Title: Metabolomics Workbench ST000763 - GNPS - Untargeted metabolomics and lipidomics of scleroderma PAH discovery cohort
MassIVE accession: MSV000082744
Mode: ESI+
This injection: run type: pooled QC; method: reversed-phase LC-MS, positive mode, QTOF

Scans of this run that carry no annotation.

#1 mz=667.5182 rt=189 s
667.5192 : 100; 309.2090 : 24; 323.2255 : 22; 607.4965 : 18; 383.2499 : 4; 88.0773 : 1; 365.2502 : 1

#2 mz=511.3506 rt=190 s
511.3552 : 100; 59.0631 : 22; 184.0772 : 6; 476.3405 : 5; 429.2346 : 2; 104.1053 : 2; 100.1131 : 2; 451.1715 : 1

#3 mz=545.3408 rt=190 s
545.3371 : 100; 321.2403 : 29; 435.1720 : 23; 485.1011 : 20; 444.2679 : 17; 133.1020 : 16; 59.0659 : 15; 119.0889 : 10; 323.2152 : 10; 295.2344 : 9

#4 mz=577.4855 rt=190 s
577.4777 : 100; 559.4752 : 73; 405.3812 : 14; 419.3950 : 12; 532.2740 : 12; 435.3488 : 10; 449.3561 : 8; 541.4606 : 7; 279.2376 : 6; 523.4519 : 6

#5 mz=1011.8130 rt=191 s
1011.8118 : 100; 667.5167 : 100; 951.6975 : 11; 951.7628 : 10; 727.5281 : 10; 951.6284 : 8; 309.2156 : 7; 951.5990 : 7; 635.5088 : 6; 951.7280 : 5

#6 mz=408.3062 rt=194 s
149.0233 : 100; 391.2849 : 54; 250.1780 : 25; 408.3098 : 25; 221.1752 : 22; 167.0340 : 13; 279.1596 : 9; 266.1725 : 8; 362.3044 : 6; 206.1507 : 4

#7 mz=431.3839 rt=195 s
431.3858 : 100; 161.0379 : 28; 244.1924 : 13; 228.1941 : 13; 227.1639 : 7; 413.3227 : 7; 147.1180 : 6; 335.1780 : 5; 175.1453 : 5; 181.1561 : 4

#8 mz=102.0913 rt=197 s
60.0480 : 100; 102.0933 : 98; 60.0838 : 28; 58.0673 : 15; 74.0991 : 13; 72.0818 : 3; 57.0748 : 3; 61.0705 : 1

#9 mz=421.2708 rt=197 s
421.2701 : 100; 169.0243 : 88; 113.0001 : 31; 257.0022 : 16; 386.3333 : 14; 404.3452 : 9; 338.1454 : 9; 198.9562 : 8; 326.0437 : 7; 338.9706 : 4

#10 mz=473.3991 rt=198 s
413.2610 : 100; 473.4026 : 32; 59.0645 : 26; 413.2120 : 14; 100.1096 : 9; 456.2117 : 9; 353.2363 : 7; 88.0776 : 6; 88.1080 : 6; 432.2210 : 4

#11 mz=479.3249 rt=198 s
479.3297 : 100; 59.0631 : 38; 88.1138 : 27; 88.0772 : 24; 89.1211 : 5; 331.0112 : 4; 392.2874 : 4; 217.1270 : 4; 380.2020 : 4; 372.1090 : 2

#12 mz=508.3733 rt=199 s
88.1130 : 100; 88.0778 : 78; 508.3716 : 76; 100.1103 : 8; 378.1147 : 5; 118.1219 : 4; 135.0782 : 3; 224.1257 : 3; 435.1538 : 2; 100.1141 : 2
